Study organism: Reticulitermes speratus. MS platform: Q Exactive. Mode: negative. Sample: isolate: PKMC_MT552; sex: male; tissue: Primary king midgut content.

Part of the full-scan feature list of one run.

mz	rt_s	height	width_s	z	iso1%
376.8909	739	1.9e4	72	-	-
330.8267	739	1.9e4	18	-	-
249.1496	741	1.5e4	24	-	-
277.1447	743	2.9e4	14	-	-
363.8769	743	1.8e4	30	-	-
342.1175	743	1.8e4	38	-	-
370.9312	744	1.8e4	9	-	-
334.9508	744	1.8e4	58	-	-
462.8041	746	3.7e4	19	-	-
502.7605	746	3.6e4	31	-	-
256.9367	746	3.1e4	11	-	-
318.8920	746	3.0e4	28	-	-
582.7453	746	2.9e4	11	-	-
604.7924	746	2.3e4	26	-	-
440.8412	746	2.3e4	48	-	-
488.8782	746	2.2e4	80	-	-
500.7837	746	2.1e4	24	-	-
470.8377	746	1.8e4	22	-	-
279.9055	746	1.8e4	16	-	-
324.8350	746	1.6e4	25	-	-
300.0052	746	1.5e4	42	-	-
257.9594	748	4.2e4	44	-	-
550.7780	748	3.4e4	31	-	-
535.8056	748	2.6e4	15	-	-
402.8518	748	2.4e4	37	-	-
485.7903	748	2.3e4	72	-	-
537.7480	748	2.3e4	26	-	-
670.7800	748	2.3e4	13	-	-
444.8879	748	2.3e4	75	-	-
373.8480	748	2.0e4	105	-	-
276.8967	748	2.0e4	14	-	-
425.8631	748	1.9e4	13	-	-
464.8029	748	1.9e4	24	-	-
414.8383	748	1.9e4	15	-	-
480.7751	748	1.8e4	30	-	-
306.9455	748	1.7e4	47	-	-
441.8358	748	1.7e4	13	-	-
350.8674	750	2.4e4	34	-	-
325.8622	750	2.1e4	87	-	-
400.8349	750	1.8e4	45	-	-
434.8702	750	1.8e4	87	-	-
520.8315	750	1.8e4	24	-	-
256.9210	750	1.5e4	13	-	-
459.8049	752	3.4e4	19	-	-
416.8465	752	3.3e4	129	-	-
491.8241	752	2.2e4	46	-	-
338.8743	752	2.1e4	42	-	-
459.8377	754	2.8e4	46	-	-
475.8496	756	2.2e4	25	-	-
316.8746	756	2.1e4	66	-	-
226.9660	756	1.6e4	14	-	-
374.8464	758	2.1e4	20	-	-
391.8178	758	2.1e4	34	-	-
342.8357	760	2.4e4	22	-	-
396.8724	760	2.3e4	30	-	-
348.9282	760	2.3e4	48	-	-
573.7884	761	2.6e4	35	-	-
457.1198	761	2.3e4	44	-	-
660.7092	761	2.2e4	15	-	-
298.9645	761	2.0e4	45	-	-
302.9427	761	1.8e4	132	-	-
299.8823	761	1.6e4	20	-	-
451.8433	761	1.6e4	49	-	-
280.9675	761	1.5e4	20	-	-
538.8003	763	2.7e4	18	-	-
434.8937	763	2.0e4	13	-	-
492.8046	763	1.7e4	27	-	-
418.8450	763	1.6e4	21	-	-
295.9156	763	1.6e4	55	-	-
386.8816	765	1.9e4	15	-	-
430.8505	765	1.8e4	22	-	-
356.8796	765	1.7e4	16	-	-
254.9396	766	2.0e4	108	-	-
488.7853	766	1.8e4	15	-	-
326.1880	766	1.5e4	17	-	-
326.8521	768	2.0e4	29	-	-
330.8072	768	1.5e4	12	-	-
342.1172	771	1.8e4	14	-	-
439.8154	771	1.6e4	34	-	-
582.7447	771	1.6e4	15	-	-
289.9373	772	2.4e4	32	-	-
327.9555	772	1.6e4	23	-	-
266.9684	772	1.5e4	15	-	-
317.8802	775	1.8e4	54	-	-
514.8198	775	1.6e4	13	-	-
370.9316	777	1.9e4	10	-	-
340.9072	777	1.7e4	21	-	-
230.9860	777	1.4e4	37	-	-
324.9426	778	4.2e4	100	-	-
476.8305	778	2.0e4	24	-	-
425.8631	778	1.8e4	10	-	-
501.8585	780	2.3e4	166	-	-
311.8519	780	2.0e4	166	-	-
262.8585	780	1.7e4	35	-	-
534.7833	781	2.2e4	17	-	-
604.7915	781	2.1e4	55	-	-
556.7192	781	1.8e4	12	-	-
337.9525	781	1.7e4	46	-	-
508.8736	781	1.6e4	20	-	-
402.8527	781	1.5e4	10	-	-
339.8283	781	1.5e4	15	-	-
354.0614	783	2.0e4	23	-	-
321.9048	783	1.8e4	23	-	-
267.8481	783	1.7e4	23	-	-
294.9544	783	1.7e4	23	-	-
298.9143	783	1.7e4	37	-	-
330.8861	783	1.6e4	45	-	-
321.8720	783	1.5e4	32	-	-
380.8656	785	3.0e4	12	-	-
494.7895	785	2.5e4	82	-	-
511.7932	785	2.1e4	17	-	-
539.8231	785	1.8e4	20	-	-
386.8815	785	1.8e4	20	-	-
620.7653	787	3.5e4	15	-	-
542.8214	787	2.0e4	76	-	-
327.8874	787	1.8e4	87	-	-
296.9975	787	1.8e4	29	-	-
276.9071	787	1.7e4	30	-	-
324.8351	787	1.7e4	17	-	-
405.8633	787	1.6e4	17	-	-
485.7912	787	1.5e4	31	-	-
560.8079	787	1.5e4	17	-	-
344.8521	787	1.4e4	23	-	-
330.8991	789	2.0e4	106	-	-
237.0001	789	1.8e4	47	-	-
539.7473	789	1.7e4	24	-	-
346.9245	789	1.6e4	32	-	-
475.8097	789	1.5e4	18	-	-
343.0450	789	1.5e4	41	-	-
315.0502	791	2.3e4	245	-	-
393.8933	791	2.3e4	79	-	-
341.0324	793	1.7e4	61	-	-
407.8262	793	1.6e4	75	-	-
521.8455	795	2.1e4	10	-	-
298.9642	795	2.0e4	76	-	-
363.8764	795	1.9e4	77	-	-
416.8788	795	1.6e4	22	-	-
376.8909	795	1.5e4	12	-	-
338.8748	797	2.1e4	14	-	-
306.9087	797	1.6e4	67	-	-
402.8524	797	1.5e4	14	-	-
278.9875	797	1.5e4	17	-	-
439.8878	798	2.7e4	31	-	-
470.8126	798	2.3e4	51	-	-
404.9181	798	2.1e4	59	-	-
309.9211	798	1.8e4	66	-	-
342.1177	798	1.7e4	17	-	-
430.8854	798	1.6e4	87	-	-
221.8421	798	1.6e4	13	-	-
492.8045	800	2.5e4	120	-	-
334.9509	800	1.6e4	100	-	-
511.8175	801	2.2e4	29	-	-
560.8089	801	2.0e4	18	-	-
660.7098	801	1.4e4	13	-	-
573.7885	803	2.6e4	20	-	-
608.8093	803	1.8e4	44	-	-
480.7754	803	1.7e4	18	-	-
355.1010	803	1.6e4	17	-	-
344.8768	803	1.6e4	40	-	-
349.9053	803	1.5e4	26	-	-
502.7607	805	3.4e4	14	-	-
478.7762	805	3.3e4	11	-	-
532.8090	805	3.1e4	16	-	-
378.8446	805	2.9e4	14	-	-
550.7776	805	2.6e4	35	-	-
316.8013	805	2.6e4	46	-	-
535.8060	805	2.5e4	99	-	-
369.8605	805	2.5e4	20	-	-
457.7838	805	2.4e4	36	-	-
570.7478	805	2.2e4	13	-	-
333.8827	805	2.2e4	18	-	-
337.8770	805	2.1e4	57	-	-
333.8944	805	2.1e4	84	-	-
420.8207	805	2.0e4	20	-	-
384.8464	805	2.0e4	41	-	-
440.8406	805	1.9e4	28	-	-
491.8244	805	1.9e4	17	-	-
601.7942	805	1.8e4	63	-	-
339.8282	805	1.7e4	42	-	-
333.8667	805	1.6e4	13	-	-
585.8200	805	1.5e4	10	-	-
507.7995	807	2.6e4	74	-	-
231.8710	807	2.0e4	121	-	-
342.8358	807	2.0e4	42	-	-
396.9089	807	1.9e4	19	-	-
552.7766	807	1.8e4	32	-	-
357.0610	809	1.8e4	64	-	-
395.8404	809	1.5e4	16	-	-
452.7894	811	2.7e4	75	-	-
580.3387	811	2.3e4	9	-	-
321.8720	811	1.5e4	20	-	-
538.8012	813	2.5e4	13	-	-
425.8637	813	2.2e4	46	-	-
332.8606	813	1.8e4	20	-	-
267.8482	815	1.7e4	12	-	-
293.1765	815	1.4e4	29	-	-
350.8673	816	1.6e4	20	-	-
248.9096	816	1.5e4	49	-	-
534.2836	818	3.5e4	10	-	-
277.8768	818	2.0e4	78	-	-
391.8177	818	1.8e4	27	-	-
221.8421	818	1.7e4	26	-	-
508.8745	818	1.6e4	30	-	-
566.3462	820	3.1e4	14	-	-
522.7764	820	2.2e4	73	-	-
280.9676	820	1.8e4	33	-	-
387.8929	820	1.8e4	76	-	-
457.8634	820	1.7e4	22	-	-
308.8643	822	4.5e4	13	-	-
480.7942	822	2.5e4	12	-	-
519.7782	822	2.3e4	37	-	-
333.8945	822	2.2e4	27	-	-
371.8489	822	1.5e4	19	-	-
348.9843	823	2.3e4	26	-	-
226.9613	823	2.0e4	55	-	-
555.7959	823	1.9e4	25	-	-
454.7906	823	1.6e4	12	-	-
529.8009	825	2.5e4	20	-	-
362.8649	825	2.1e4	124	-	-
327.9554	825	2.0e4	85	-	-
493.8212	825	1.9e4	22	-	-
420.8921	827	2.0e4	20	-	-
330.8263	829	1.8e4	12	-	-
297.1529	829	1.7e4	75	-	-
361.8896	832	2.4e4	86	-	-
404.9181	832	2.0e4	22	-	-
374.8465	832	1.9e4	52	-	-
308.9066	834	1.8e4	12	-	-
539.8220	834	1.7e4	11	-	-
480.9898	834	1.6e4	23	-	-
371.1475	834	1.6e4	52	-	-
439.8140	834	1.5e4	25	-	-
267.8482	834	1.5e4	26	-	-
421.8409	835	2.0e4	107	-	-
458.8617	837	3.2e4	97	-	-
384.8616	837	2.8e4	38	-	-
358.9207	837	2.8e4	17	-	-
489.8280	837	2.5e4	13	-	-
348.9282	837	2.4e4	10	-	-
237.0002	837	1.6e4	38	-	-
386.8947	838	2.2e4	46	-	-
393.8935	838	2.2e4	63	-	-
491.8239	838	2.1e4	40	-	-
488.8780	838	1.7e4	14	-	-
420.8221	838	1.7e4	21	-	-
521.2139	838	1.5e4	56	-	-
412.8653	838	1.5e4	15	-	-
375.8780	840	2.4e4	103	-	-
445.8317	840	1.5e4	12	-	-
440.8414	842	2.1e4	7	-	-
494.7892	842	2.0e4	45	-	-
370.9320	842	2.0e4	28	-	-
500.7831	842	1.7e4	64	-	-
344.8947	842	1.6e4	12	-	-
284.9503	842	1.6e4	27	-	-
399.8859	842	1.5e4	27	-	-
511.8176	844	1.9e4	20	-	-
330.8990	844	1.9e4	20	-	-
317.8802	846	2.4e4	73	-	-
324.9239	846	2.3e4	52	-	-
342.8247	846	2.3e4	177	-	-
487.8105	846	2.1e4	186	-	-
238.9569	846	2.1e4	118	-	-
485.8393	847	2.5e4	35	-	-
552.7775	847	2.1e4	28	-	-
330.8070	847	1.8e4	18	-	-
532.8083	847	1.8e4	32	-	-
522.7759	847	1.8e4	18	-	-
440.7919	847	1.5e4	13	-	-
463.8167	847	1.5e4	13	-	-
307.8901	849	2.1e4	57	-	-
300.9622	851	2.0e4	140	-	-
421.8411	851	1.6e4	34	-	-
451.8432	851	1.6e4	21	-	-
444.8885	855	2.4e4	13	-	-
244.9854	855	2.2e4	68	-	-
437.8481	855	2.2e4	63	-	-
583.7454	855	2.1e4	26	-	-
469.1384	855	1.9e4	7	-	-
502.7608	855	1.7e4	30	-	-
221.9881	855	1.6e4	134	-	-
470.8129	857	2.5e4	26	-	-
348.9844	857	2.2e4	24	-	-
458.8612	857	2.2e4	53	-	-
405.8641	857	2.0e4	17	-	-
232.9313	857	1.7e4	15	-	-
374.8464	857	1.7e4	22	-	-
339.8576	857	1.5e4	25	-	-
586.8187	859	2.6e4	222	-	-
274.8902	859	2.5e4	13	-	-
392.8696	859	2.3e4	82	-	-
457.1195	859	2.0e4	64	-	-
321.8723	859	1.9e4	28	-	-
438.8566	859	1.9e4	28	-	-
295.0434	859	1.8e4	20	-	-
332.8607	859	1.7e4	9	-	-
408.7887	859	1.7e4	15	-	-
525.7703	859	1.5e4	27	-	-
283.9294	859	1.5e4	47	-	-
440.8411	861	1.8e4	20	-	-
280.9674	861	1.4e4	36	-	-
307.9372	862	2.0e4	46	-	-
376.8907	862	1.7e4	46	-	-
350.8677	862	1.6e4	43	-	-
446.8321	864	2.4e4	129	-	-
670.7796	864	2.3e4	26	-	-
407.8263	864	1.9e4	24	-	-
434.8934	866	1.5e4	26	-	-
321.2105	866	1.5e4	9	-	-
349.9449	868	2.0e4	9	-	-
508.8742	868	1.9e4	41	-	-
307.8903	868	1.8e4	19	-	-
226.9660	868	1.7e4	23	-	-
792.8982	870	2.3e4	34	-	-
337.9525	870	1.8e4	34	-	-
306.9086	872	2.8e4	14	-	-
299.9605	872	2.2e4	67	-	-
337.8767	872	1.8e4	15	-	-
330.8992	872	1.6e4	41	-	-
379.8661	872	1.5e4	13	-	-
328.8281	873	3.3e4	15	-	-
338.8749	873	1.8e4	33	-	-
230.9860	873	1.6e4	21	-	-
389.8757	873	1.5e4	46	-	-
422.8210	875	3.1e4	73	-	-
470.8380	875	3.1e4	107	-	-
589.7620	875	2.8e4	240	-	-
489.8271	875	2.3e4	111	-	-
316.8014	875	2.3e4	26	-	-
340.8821	875	2.0e4	16	-	-
538.8007	875	2.0e4	64	-	-
464.8378	875	1.6e4	16	-	-
457.1197	875	1.6e4	16	-	-
313.2385	877	1.5e4	29	-	-
276.9952	877	1.5e4	27	-	-
404.9184	880	2.1e4	115	-	-
254.9396	880	2.1e4	7	-	-
447.8648	881	2.1e4	19	-	-
305.9177	881	1.5e4	13	-	-
343.1245	881	1.5e4	51	-	-
425.8637	883	1.8e4	30	-	-
430.8852	883	1.7e4	26	-	-
552.7775	883	1.7e4	24	-	-
348.8931	883	1.7e4	19	-	-
298.9642	883	1.6e4	35	-	-
391.8522	883	1.5e4	25	-	-
521.2137	885	2.0e4	36	-	-
495.8435	885	1.7e4	11	-	-
410.8121	885	1.6e4	13	-	-
445.8321	887	2.1e4	44	-	-
332.9219	887	1.5e4	40	-	-
370.9314	889	1.9e4	8	-	-
469.1374	889	1.9e4	34	-	-
374.8466	889	1.7e4	56	-	-
470.8130	891	1.8e4	27	-	-
390.8374	891	1.6e4	26	-	-
568.7707	891	1.6e4	13	-	-
535.8056	893	3.8e4	20	-	-
502.7606	893	3.1e4	19	-	-
526.7746	893	2.7e4	15	-	-
524.7746	893	2.6e4	40	-	-
461.8068	893	2.6e4	24	-	-
330.8073	893	2.6e4	34	-	-
519.7781	893	2.5e4	34	-	-
617.7675	893	2.5e4	31	-	-
324.8353	893	2.3e4	69	-	-
475.8495	893	2.2e4	47	-	-
583.7434	893	2.2e4	13	-	-
532.8086	893	2.1e4	27	-	-
344.8520	893	2.1e4	98	-	-
321.9049	893	2.1e4	116	-	-
485.7897	893	2.1e4	28	-	-
511.8174	893	2.1e4	67	-	-
323.9101	893	2.1e4	266	-	-
420.8221	893	2.0e4	21	-	-
302.9427	893	2.0e4	58	-	-
592.8358	893	1.9e4	24	-	-
299.8245	893	1.9e4	33	-	-
337.8770	893	1.8e4	37	-	-
264.8731	893	1.6e4	67	-	-
522.7763	893	1.6e4	24	-	-
271.9216	893	1.6e4	15	-	-
634.7610	893	1.5e4	14	-	-
324.9240	894	2.1e4	59	-	-
444.8886	894	1.8e4	32	-	-
500.7835	894	1.6e4	21	-	-
400.8351	896	2.1e4	49	-	-
485.8402	896	1.8e4	27	-	-
452.8455	896	1.6e4	61	-	-
338.8407	896	1.5e4	29	-	-
371.1476	896	1.5e4	43	-	-
619.7659	896	1.5e4	15	-	-
478.2935	900	3.9e4	15	-	-
344.8769	900	2.0e4	61	-	-
494.8221	902	2.3e4	30	-	-
300.0045	902	1.6e4	133	-	-
573.7886	903	2.7e4	101	-	-
555.7965	903	1.9e4	15	-	-
489.2802	903	1.5e4	9	-	-
252.9164	903	1.5e4	70	-	-
